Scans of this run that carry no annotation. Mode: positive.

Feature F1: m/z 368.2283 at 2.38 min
#1 59.0520   8
#2 88.1130   18
#3 89.1152   10
#4 101.0594   34
#5 159.0628   7
#6 175.1318   20
#7 203.1268   8
#8 226.1777   8
#9 233.1799   12
#10 261.1087   8
#11 271.1112   8
#12 271.1443   15
#13 309.1503   8
#14 309.1813   6
#15 309.2291   100
#16 326.2750   9
#17 335.2793   9
#18 351.2402   33
#19 352.2367   51
#20 352.2676   26
#21 352.3218   15
#22 368.2240   8

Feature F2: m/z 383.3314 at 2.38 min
#1 87.0424   7
#2 115.0749   9
#3 147.0620   17
#4 175.1275   7
#5 241.1731   9
#6 261.1155   8
#7 271.1472   18
#8 301.1393   58
#9 309.1399   14
#10 309.2211   22
#11 309.2387   13
#12 351.2107   10
#13 351.2351   26
#14 352.2396   42
#15 368.2227   13
#16 368.2676   24
#17 368.3752   10
#18 371.1899   11
#19 371.2166   11
#20 371.3147   29
#21 371.3463   9
#22 383.3271   100

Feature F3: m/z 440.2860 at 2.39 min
#1 59.0532   9
#2 87.0432   15
#3 101.0630   9
#4 115.0752   11
#5 175.1339   17
#6 203.1321   10
#7 233.1735   15
#8 301.1422   41
#9 302.1487   10
#10 309.2272   31
#11 351.2354   12
#12 352.2261   13
#13 367.2743   100
#14 368.2615   9
#15 371.1844   12
#16 371.3171   14
#17 383.2770   13
#18 383.3297   95
#19 384.2949   23
#20 384.3342   49
#21 384.3659   18
#22 440.2867   72

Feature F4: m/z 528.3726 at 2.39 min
#1 175.1310   17
#2 203.1288   19
#3 233.1694   12
#4 301.1406   23
#5 309.2296   26
#6 347.2315   10
#7 351.2420   11
#8 352.2265   8
#9 352.2466   12
#10 367.2710   57
#11 371.1791   11
#12 371.2023   16
#13 371.3083   12
#14 383.2385   15
#15 383.3331   65
#16 384.2830   18
#17 384.3361   20
#18 440.2867   40
#19 440.3105   53
#20 478.2870   19
#21 478.3867   100
#22 528.3775   25

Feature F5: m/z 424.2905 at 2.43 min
#1 101.0595   4
#2 133.0860   5
#3 228.0894   3
#4 233.0361   4
#5 239.1487   13
#6 274.9721   4
#7 292.9870   8
#8 310.2305   5
#9 327.0094   2
#10 327.0752   12
#11 327.1835   5
#12 327.2499   2
#13 340.3598   3
#14 341.0932   34
#15 341.2276   2
#16 341.2770   3
#17 358.1964   5
#18 358.2322   4
#19 358.3684   100
#20 407.3284   4
#21 424.2891   22

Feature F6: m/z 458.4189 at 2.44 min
#1 88.1124   22
#2 239.1494   33
#3 292.9838   5
#4 310.2262   9
#5 315.1821   7
#6 327.0766   9
#7 327.1845   10
#8 341.0930   29
#9 341.2314   6
#10 358.1882   7
#11 358.2199   9
#12 358.3674   100
#13 407.2635   7
#14 407.2936   10
#15 407.3271   6
#16 407.3467   8
#17 424.2467   12
#18 424.2868   73
#19 424.3338   9
#20 424.3670   19
#21 424.3979   7
#22 441.3156   5

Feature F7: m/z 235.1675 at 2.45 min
#1 57.0715   18
#2 57.0783   4
#3 59.0622   4
#4 123.0421   3
#5 179.1078   29
#6 235.1685   100

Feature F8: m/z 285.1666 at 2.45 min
#1 59.0714   2
#2 133.1026   3
#3 173.0326   15
#4 179.1026   13
#5 235.1341   7
#6 235.1657   100
#7 285.1674   26

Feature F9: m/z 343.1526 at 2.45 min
#1 59.0632   12
#2 72.0865   8
#3 90.0903   4
#4 156.9846   6
#5 163.0740   50
#6 173.0363   6
#7 179.1050   33
#8 221.2246   5
#9 235.1680   100
#10 256.1730   7
#11 267.1623   10
#12 278.9738   3
#13 285.1169   10
#14 285.1304   41
#15 285.1702   20
#16 285.2477   5
#17 285.2952   26
#18 297.1829   8
#19 301.1304   8
#20 301.1429   15
#21 302.1375   26
#22 302.1511   23

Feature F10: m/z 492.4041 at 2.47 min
#1 86.0977   2
#2 102.1287   28
#3 124.9982   4
#4 163.0133   5
#5 171.1351   3
#6 251.0423   7
#7 301.1425   6
#8 307.1051   5
#9 363.1726   15
#10 391.2855   9
#11 411.1718   6
#12 413.2684   100
#13 419.2355   9
#14 433.2764   6
#15 436.3534   2
#16 444.3162   2
#17 444.3891   3
#18 464.3075   5
#19 464.3782   13
#20 475.2987   17

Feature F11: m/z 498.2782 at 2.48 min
#1 88.1124   3
#2 163.0152   3
#3 203.1257   3
#4 251.0453   2
#5 307.1106   5
#6 363.1723   10
#7 391.2937   4
#8 413.2668   39
#9 419.2328   4
#10 419.2501   2
#11 433.2736   6
#12 464.3726   3
#13 475.2964   14
#14 492.3447   100

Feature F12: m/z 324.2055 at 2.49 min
#1 57.0364   40
#2 59.0506   65
#3 87.0450   45
#4 97.0665   19
#5 101.0597   23
#6 115.0755   100
#7 117.0894   10
#8 131.0739   30
#9 149.0219   22
#10 173.0813   18
#11 173.1160   34
#12 175.1374   15
#13 191.1265   8
#14 203.1298   15
#15 231.1598   32
#16 271.1971   13
#17 279.1672   12
#18 279.1889   14
#19 289.1391   8
#20 289.2002   100
#21 307.1742   27
#22 307.2112   70

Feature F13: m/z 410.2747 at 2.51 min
#1 59.0521   2
#2 115.0741   3
#3 132.1387   5
#4 149.0236   4
#5 150.0259   2
#6 195.1260   3
#7 251.0470   6
#8 301.1420   10
#9 324.2310   2
#10 342.3745   100
#11 380.2246   3
#12 380.2687   11
#13 393.2963   2
#14 410.2730   22

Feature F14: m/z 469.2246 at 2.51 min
#1 59.0628   6
#2 149.0226   3
#3 150.0256   3
#4 151.0275   5
#5 175.1329   3
#6 191.1304   2
#7 195.1247   3
#8 203.1257   4
#9 251.0426   4
#10 301.1399   11
#11 338.9598   3
#12 342.3737   100
#13 380.2348   2
#14 380.2746   11
#15 393.2508   3
#16 393.2892   5
#17 393.3113   2
#18 410.2174   5
#19 410.2312   5
#20 410.2784   65
#21 410.3727   4
#22 469.2203   5

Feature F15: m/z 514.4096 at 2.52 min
#1 57.0728   4
#2 125.0242   12
#3 143.0319   4
#4 171.0293   18
#5 175.1330   6
#6 181.0833   4
#7 227.0887   13
#8 247.1433   5
#9 289.2003   5
#10 301.1460   10
#11 342.3714   100
#12 380.2660   9
#13 393.2793   4
#14 410.2400   5
#15 410.2751   66
#16 441.3262   7
#17 469.2867   7
#18 469.3199   18
#19 469.3871   6
#20 469.4132   8
#21 497.3787   9
#22 514.4123   24

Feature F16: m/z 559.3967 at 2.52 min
#1 59.0623   31
#2 171.0281   19
#3 227.0871   16
#4 233.1735   11
#5 247.1335   18
#6 301.1416   15
#7 342.3724   100
#8 380.2573   11
#9 393.3080   10
#10 410.2776   55
#11 410.3109   13
#12 469.2295   15
#13 469.2821   11
#14 469.3226   39
#15 469.4024   11
#16 479.3810   16
#17 497.3860   57
#18 514.2862   22
#19 514.3608   33
#20 514.4072   88
#21 542.3806   14
#22 542.4067   15

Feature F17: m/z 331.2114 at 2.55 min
#1 59.0625   1
#2 88.1128   1
#3 91.0547   3
#4 92.0570   2
#5 98.9843   1
#6 149.0224   27
#7 150.0254   8
#8 163.0851   1
#9 176.9851   1
#10 204.9973   1
#11 205.0846   4
#12 205.1678   1
#13 206.0871   4
#14 241.1048   1
#15 254.9895   1
#16 278.1911   1
#17 301.1661   1
#18 313.1350   1
#19 313.2685   1
#20 314.1477   10
#21 314.2622   1
#22 331.2083   100

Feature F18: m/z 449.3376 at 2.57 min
#1 59.0624   100
#2 314.1452   3
#3 331.2098   36
#4 449.3365   63

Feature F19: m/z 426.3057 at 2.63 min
#1 59.0533   21
#2 87.0456   16
#3 101.0589   27
#4 173.1170   15
#5 175.1336   40
#6 203.1283   21
#7 231.1545   29
#8 233.1774   15
#9 238.1535   38
#10 289.1958   16
#11 309.2276   20
#12 365.2277   27
#13 365.2596   27
#14 371.1952   65
#15 371.2328   16
#16 371.3188   18
#17 382.2182   20
#18 382.2374   35
#19 382.2502   25
#20 382.2789   100
#21 382.3214   27
#22 409.2823   70

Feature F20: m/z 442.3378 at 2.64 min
#1 59.0505   11
#2 117.0916   4
#3 175.1311   18
#4 203.1251   8
#5 231.1603   6
#6 233.1767   10
#7 289.2041   4
#8 309.2264   5
#9 327.2910   6
#10 371.2040   6
#11 371.3157   4
#12 382.2392   4
#13 382.2769   15
#14 405.2862   4
#15 407.2473   5
#16 409.2763   14
#17 423.2657   8
#18 425.3138   48
#19 426.2649   4
#20 426.3050   22
#21 440.2976   100
#22 442.3374   49

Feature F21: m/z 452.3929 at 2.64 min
#1 133.0855   15
#2 175.1343   16
#3 203.1284   6
#4 233.1755   13
#5 239.1506   35
#6 327.2919   8
#7 367.2636   6
#8 371.2107   5
#9 382.2416   8
#10 382.2780   7
#11 407.2515   9
#12 409.2828   6
#13 425.3118   100
#14 426.3034   13
#15 435.3443   5
#16 435.3725   11
#17 440.2948   89
#18 440.3496   9
#19 442.2627   8
#20 442.2899   5
#21 442.3391   80
#22 452.3898   24

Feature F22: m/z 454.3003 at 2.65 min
#1 101.0599   8
#2 175.1324   5
#3 217.1431   4
#4 233.1767   4
#5 239.1463   20
#6 301.1396   7
#7 327.2834   4
#8 382.2447   5
#9 382.2702   4
#10 407.2552   5
#11 409.2910   4
#12 413.2668   100
#13 425.3105   41
#14 435.3667   11
#15 440.2998   37
#16 442.2699   8
#17 442.3387   36
#18 452.2515   4
#19 452.2995   6
#20 452.3456   4
#21 452.3966   17
#22 454.3017   50

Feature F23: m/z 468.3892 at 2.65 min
#1 115.0780   3
#2 133.0873   6
#3 159.0629   4
#4 175.1345   3
#5 177.1182   4
#6 231.1574   3
#7 233.1734   3
#8 239.1450   6
#9 283.1741   19
#10 301.1434   9
#11 413.2656   100
#12 423.2694   4
#13 425.3107   20
#14 435.3799   6
#15 437.2885   4
#16 440.2965   9
#17 440.3253   9
#18 442.3445   23
#19 451.3512   4
#20 452.3383   3
#21 452.3994   12
#22 454.3004   57

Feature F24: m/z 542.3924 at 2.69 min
#1 159.0627   3
#2 184.0712   24
#3 337.2265   6
#4 354.2509   4
#5 381.3006   19
#6 441.3169   5
#7 507.3304   2
#8 518.3683   11
#9 520.3719   7
#10 525.3571   3
#11 538.3843   100
#12 542.3886   9

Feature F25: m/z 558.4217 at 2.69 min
#1 175.1328   5
#2 184.0709   10
#3 191.1067   2
#4 291.1593   2
#5 291.2139   3
#6 337.2230   8
#7 354.2652   2
#8 381.2979   13
#9 411.3076   6
#10 413.2637   2
#11 441.3224   8
#12 518.3632   8
#13 520.3724   10
#14 525.3458   3
#15 525.3698   8
#16 525.4125   3
#17 538.3845   100
#18 541.4012   10
#19 542.3432   5
#20 542.3806   31
#21 558.4156   32

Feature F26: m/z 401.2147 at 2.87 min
#1 59.0618   9
#2 88.1126   5
#3 274.9508   2
#4 279.0934   12
#5 297.1680   2
#6 312.3001   2
#7 313.1895   2
#8 341.1007   3
#9 349.1826   2
#10 349.2216   6
#11 349.2623   2
#12 349.3040   3
#13 355.2115   6
#14 366.1496   6
#15 366.2607   91
#16 366.3381   6
#17 401.2131   100

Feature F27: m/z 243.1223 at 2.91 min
#1 59.0619   3
#2 123.0802   1
#3 142.0863   4
#4 153.0510   4
#5 157.0088   1
#6 158.1152   1
#7 159.0786   2
#8 160.0421   3
#9 183.0550   1
#10 184.0972   2
#11 197.1117   4
#12 199.0220   1
#13 200.9891   1
#14 201.1227   7
#15 201.1600   1
#16 201.9939   1
#17 211.0519   1
#18 226.0841   1
#19 226.1087   2
#20 226.1817   2
#21 227.1667   1
#22 243.1207   100

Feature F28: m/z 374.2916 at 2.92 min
#1 59.0591   18
#2 60.0864   5
#3 147.0667   8
#4 357.2708   13
#5 371.1463   19
#6 371.1609   48
#7 371.1898   19
#8 371.2072   100
#9 371.3013   19
#10 374.2972   36

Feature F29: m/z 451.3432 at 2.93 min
#1 59.0620   14
#2 60.0665   3
#3 60.0854   2
#4 149.0223   27
#5 279.1577   8
#6 391.2833   39
#7 449.2738   3
#8 449.3395   100
#9 451.3405   6

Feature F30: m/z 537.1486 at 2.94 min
#1 149.0228   7
#2 279.1536   9
#3 355.0656   4
#4 391.2845   28
#5 449.3383   100
#6 451.2111   3
#7 451.2585   2
#8 451.2969   6
#9 451.3476   15

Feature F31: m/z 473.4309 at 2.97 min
#1 59.0619   5
#2 88.1130   60
#3 149.0226   100
#4 167.0330   14
#5 178.1227   5
#6 195.1222   11
#7 206.1519   5
#8 220.1666   5
#9 236.1609   27
#10 248.1637   7
#11 250.1785   73
#12 266.1732   25
#13 279.1588   15
#14 362.3020   14
#15 391.2867   92
#16 391.3463   6
#17 406.2928   17
#18 408.2363   4
#19 408.3094   68
#20 408.3647   5
#21 413.2655   8
#22 473.4303   45

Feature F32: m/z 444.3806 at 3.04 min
#1 59.0626   100
#2 161.0660   2
#3 179.0707   2
#4 180.1757   3
#5 193.1565   2
#6 203.1291   5
#7 211.1757   2
#8 226.1794   22
#9 227.1289   2
#10 228.1964   9
#11 228.2195   2
#12 244.1238   3
#13 244.1877   9
#14 245.1762   3
#15 427.3169   5
#16 427.3668   2
#17 427.3910   2
#18 444.3792   96

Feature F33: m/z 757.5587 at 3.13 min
#1 327.2200   12
#2 327.2888   5
#3 345.2329   5
#4 367.2804   4
#5 383.2460   2
#6 413.2663   100
#7 443.2676   15
#8 757.5611   17

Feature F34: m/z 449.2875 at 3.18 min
#1 59.0625   100
#2 367.2830   16
#3 389.2642   3
#4 449.2850   6

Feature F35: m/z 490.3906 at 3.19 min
#1 100.1126   3
#2 367.2814   26
#3 389.2636   8
#4 449.2781   10
#5 449.3360   100
#6 490.3841   6

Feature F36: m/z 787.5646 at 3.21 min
#1 301.1391   100
#2 327.2148   2
#3 367.2820   3
#4 397.2903   2
#5 443.2663   13
#6 449.3377   14
#7 490.3858   4
#8 579.2963   14
#9 579.3612   4
#10 579.4084   2
#11 579.5366   4
#12 727.5379   4
#13 787.5610   14

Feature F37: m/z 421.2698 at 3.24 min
#1 59.0614   2
#2 143.1157   2
#3 149.0227   100
#4 167.0325   13
#5 169.0256   11
#6 178.1203   3
#7 192.1374   3
#8 195.1206   8
#9 206.1490   3
#10 220.1669   2
#11 222.1876   3
#12 236.1595   23
#13 250.1764   41
#14 266.1732   14
#15 279.1572   14
#16 294.1721   3
#17 362.3028   10
#18 391.2859   74
#19 391.3338   6
#20 391.3577   3
#21 408.3090   33
#22 408.3667   5

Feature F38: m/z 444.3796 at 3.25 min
#1 59.0623   100
#2 149.0215   4
#3 169.0262   6
#4 236.1637   3
#5 250.1781   6
#6 266.1756   4
#7 279.1570   3
#8 293.0142   2
#9 362.3082   4
#10 391.2838   19
#11 391.3442   3
#12 408.3043   5
#13 421.2641   4
#14 421.3266   6
#15 421.3503   2
#16 427.3359   5
#17 444.3825   83

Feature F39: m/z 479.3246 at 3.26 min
#1 59.0623   10
#2 88.1124   89
#3 89.1156   18
#4 328.2220   2
#5 391.2830   14
#6 408.3074   4
#7 408.3249   3
#8 421.2415   2
#9 421.2666   5
#10 421.3411   4
#11 427.3301   3
#12 444.2664   13
#13 444.3235   3
#14 444.3803   100
#15 479.3206   16

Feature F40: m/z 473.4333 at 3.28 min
#1 59.0619   32
#2 83.0589   3
#3 88.1127   76
#4 102.1283   3
#5 140.0781   3
#6 185.0792   3
#7 195.0637   5
#8 195.1092   3
#9 267.0350   5
#10 301.1457   12
#11 302.1337   4
#12 390.1957   3
#13 410.3612   4
#14 413.2670   50
#15 414.2730   33
#16 415.2867   6
#17 429.9048   3
#18 438.3693   8
#19 455.3519   2
#20 456.3041   2
#21 456.3761   4
#22 473.4303   100

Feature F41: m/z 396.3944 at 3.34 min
#1 59.0617   63
#2 87.0454   2
#3 101.0592   14
#4 118.1193   2
#5 159.0683   3
#6 163.0749   25
#7 217.1432   6
#8 301.1418   10
#9 303.3065   3
#10 321.3132   3
#11 338.2216   2
#12 338.3403   24
#13 343.1532   8
#14 351.2319   5
#15 360.2085   14
#16 360.2346   2
#17 360.3258   100
#18 360.3711   5
#19 379.2311   8
#20 396.3940   20

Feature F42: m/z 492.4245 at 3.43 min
#1 60.0834   3
#2 102.1276   100
#3 149.0226   6
#4 251.0461   11
#5 307.1100   18
#6 362.1886   2
#7 363.1736   47
#8 391.2853   6
#9 419.2350   32
#10 475.3015   72

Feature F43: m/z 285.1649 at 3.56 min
#1 59.0617   6
#2 123.0801   2
#3 138.9671   3
#4 142.0869   17
#5 155.0299   3
#6 173.0405   29
#7 184.0972   2
#8 191.0536   3
#9 199.0238   25
#10 201.0319   4
#11 201.1223   12
#12 213.1069   3
#13 227.0948   2
#14 229.1038   10
#15 243.1337   8
#16 247.1117   4
#17 249.1834   5
#18 267.1640   3
#19 267.1891   6
#20 267.2724   2
#21 268.1352   6
#22 285.1660   100

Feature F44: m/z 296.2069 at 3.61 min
#1 59.0511   2
#2 121.0277   3
#3 149.0227   100
#4 205.0849   15
#5 279.1647   17

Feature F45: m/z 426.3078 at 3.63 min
#1 87.0448   5
#2 101.0597   20
#3 149.0234   6
#4 159.0664   4
#5 159.1024   4
#6 173.1140   5
#7 175.1315   7
#8 203.1257   9
#9 205.0858   6
#10 217.1414   7
#11 231.1583   14
#12 233.1757   6
#13 261.1724   5
#14 279.1668   21
#15 337.2236   8
#16 347.2458   9
#17 365.2187   12
#18 365.2456   4
#19 382.2443   51
#20 382.2874   100
#21 409.2798   59
#22 426.3019   94

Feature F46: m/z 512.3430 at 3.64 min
#1 101.0604   4
#2 133.0853   5
#3 170.0810   4
#4 203.1282   6
#5 217.1449   5
#6 231.1575   5
#7 233.1798   3
#8 289.1987   3
#9 327.1999   15
#10 382.2518   4
#11 382.2903   10
#12 395.2659   3
#13 405.2838   3
#14 409.2793   16
#15 423.2542   3
#16 423.2787   6
#17 426.2651   5
#18 426.3054   26
#19 440.2352   4
#20 440.2933   100
#21 440.3608   10
#22 512.3407   66

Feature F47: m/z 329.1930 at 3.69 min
#1 59.0624   1
#2 98.9840   2
#3 174.9919   4
#4 176.9883   2
#5 183.0602   1
#6 229.1044   2
#7 251.0004   2
#8 252.9967   4
#9 255.1185   1
#10 294.2040   1
#11 312.1700   1
#12 312.2527   1
#13 312.3264   20
#14 329.1926   100

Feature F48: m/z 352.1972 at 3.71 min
#1 57.0356   8
#2 59.0509   30
#3 59.0626   9
#4 74.0979   100
#5 87.0462   20
#6 97.0706   7
#7 101.0599   16
#8 115.0749   24
#9 133.0842   4
#10 149.0202   4
#11 161.1360   5
#12 163.0961   6
#13 173.1151   8
#14 175.1319   9
#15 203.1301   8
#16 221.1344   5
#17 233.1703   5
#18 270.2753   6
#19 291.2115   7
#20 335.2073   12
#21 335.2844   15
#22 352.1996   16

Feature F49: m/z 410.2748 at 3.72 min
#1 59.0522   7
#2 87.0453   7
#3 101.0597   9
#4 115.0770   8
#5 132.1381   22
#6 149.0225   18
#7 150.0257   20
#8 151.0298   19
#9 159.0642   7
#10 173.0788   7
#11 173.1186   9
#12 175.1322   11
#13 203.1262   15
#14 233.1702   7
#15 261.1713   8
#16 335.2035   11
#17 335.2539   7
#18 352.2326   100
#19 352.2609   25
#20 352.3532   35
#21 393.2954   16
#22 410.2751   92

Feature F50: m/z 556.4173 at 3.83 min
#1 133.0860   5
#2 177.1133   3
#3 203.1272   3
#4 223.0975   3
#5 225.1132   4
#6 251.0932   8
#7 269.1011   10
#8 303.1460   2
#9 371.2292   14
#10 415.2736   100
#11 521.3802   6
#12 539.4030   10

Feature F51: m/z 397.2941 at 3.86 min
#1 59.0623   64
#2 60.0680   9
#3 101.0611   16
#4 119.0270   8
#5 159.0624   8
#6 163.0753   64
#7 173.0425   36
#8 173.0935   12
#9 191.0556   9
#10 214.1565   15
#11 239.1240   25
#12 239.1474   64
#13 256.1331   9
#14 256.1621   30
#15 256.1798   11
#16 256.2313   10
#17 256.2635   100
#18 256.3008   9
#19 285.1729   11
#20 303.1757   12
#21 352.2522   11
#22 397.2910   89

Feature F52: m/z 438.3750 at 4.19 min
#1 88.1127   8
#2 101.0596   3
#3 115.0748   4
#4 133.0851   10
#5 173.0410   17
#6 191.0505   4
#7 210.1467   5
#8 239.1479   48
#9 285.1673   8
#10 297.0657   5
#11 298.0690   6
#12 303.1768   6
#13 378.1281   11
#14 396.1407   18
#15 397.2927   52
#16 403.3211   3
#17 415.3029   23
#18 420.3535   4
#19 420.3810   3
#20 421.2603   5
#21 421.3521   36
#22 438.3787   100

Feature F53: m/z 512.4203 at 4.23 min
#1 59.0622   1
#2 101.0604   4
#3 133.0854   8
#4 159.0650   2
#5 159.0993   2
#6 175.1311   2
#7 177.1103   6
#8 187.0961   1
#9 217.1096   1
#10 217.1408   4
#11 221.1357   2
#12 239.1451   1
#13 283.1711   2
#14 326.2288   2
#15 327.2021   39
#16 467.3128   2
#17 477.2334   2
#18 494.3829   3
#19 495.2350   1
#20 495.3118   4
#21 495.3867   14
#22 512.4139   100

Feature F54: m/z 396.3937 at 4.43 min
#1 59.0623   72
#2 101.0594   7
#3 163.0745   8
#4 217.1438   2
#5 301.1400   4
#6 338.3413   10
#7 343.1541   3
#8 351.2440   2
#9 360.2065   5
#10 360.3237   100
#11 379.2344   5
#12 396.3931   22

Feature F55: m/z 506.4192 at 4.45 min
#1 88.1126   13
#2 163.0770   3
#3 179.1060   19
#4 235.0983   2
#5 235.1692   100
#6 471.3735   2
#7 489.3066   2
#8 506.4223   13

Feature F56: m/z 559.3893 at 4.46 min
#1 59.0617   27
#2 175.1303   12
#3 179.1097   15
#4 234.1738   9
#5 235.1698   100
#6 281.1523   8
#7 299.1533   10
#8 301.1437   10
#9 321.1259   9
#10 360.3190   6
#11 377.1818   21
#12 433.2401   8
#13 488.3969   6
#14 489.2980   21
#15 489.3108   7
#16 489.4268   6
#17 506.2743   12
#18 506.3396   69
#19 506.4147   66
#20 506.4719   17
#21 524.4384   6
#22 542.3996   51

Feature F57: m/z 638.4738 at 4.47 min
#1 175.1283   2
#2 235.1685   7
#3 301.1416   100
#4 360.3248   7
#5 506.2501   2
#6 506.2795   3
#7 506.3278   7
#8 506.3721   7
#9 506.4146   4
#10 506.4459   6
#11 524.4514   2
#12 542.3965   7
#13 552.3105   2
#14 559.2549   2
#15 559.2998   6
#16 559.3350   3
#17 559.4167   50
#18 603.2094   3
#19 638.4788   24

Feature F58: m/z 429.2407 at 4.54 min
#1 59.0621   6
#2 151.0995   1
#3 191.1240   1
#4 197.0968   1
#5 231.1561   1
#6 239.1496   4
#7 262.9815   3
#8 287.1874   1
#9 305.1582   1
#10 305.1894   2
#11 305.2095   2
#12 305.2716   6
#13 322.1337   1
#14 322.1839   6
#15 322.2259   14
#16 322.2739   2
#17 322.3097   10
#18 368.9568   2
#19 412.1646   1
#20 412.2797   1
#21 412.3384   1
#22 429.2404   100

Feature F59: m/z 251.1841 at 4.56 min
#1 59.0508   100
#2 121.0279   13
#3 125.0819   12
#4 149.0211   57
#5 149.0338   16
#6 149.0566   9
#7 177.0534   10
#8 205.1151   15
#9 251.1811   25

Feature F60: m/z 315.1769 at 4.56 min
#1 59.0630   11
#2 88.1132   11
#3 92.0589   9
#4 121.0300   13
#5 149.0224   72
#6 149.0532   9
#7 149.0657   9
#8 177.0547   3
#9 214.1073   7
#10 233.1217   15
#11 233.1864   15
#12 251.1879   47
#13 299.2524   4
#14 315.1811   100

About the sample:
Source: Mus musculus
Sample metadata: method: QTOF positive mode; run type: standard; material: lipid standards
Study: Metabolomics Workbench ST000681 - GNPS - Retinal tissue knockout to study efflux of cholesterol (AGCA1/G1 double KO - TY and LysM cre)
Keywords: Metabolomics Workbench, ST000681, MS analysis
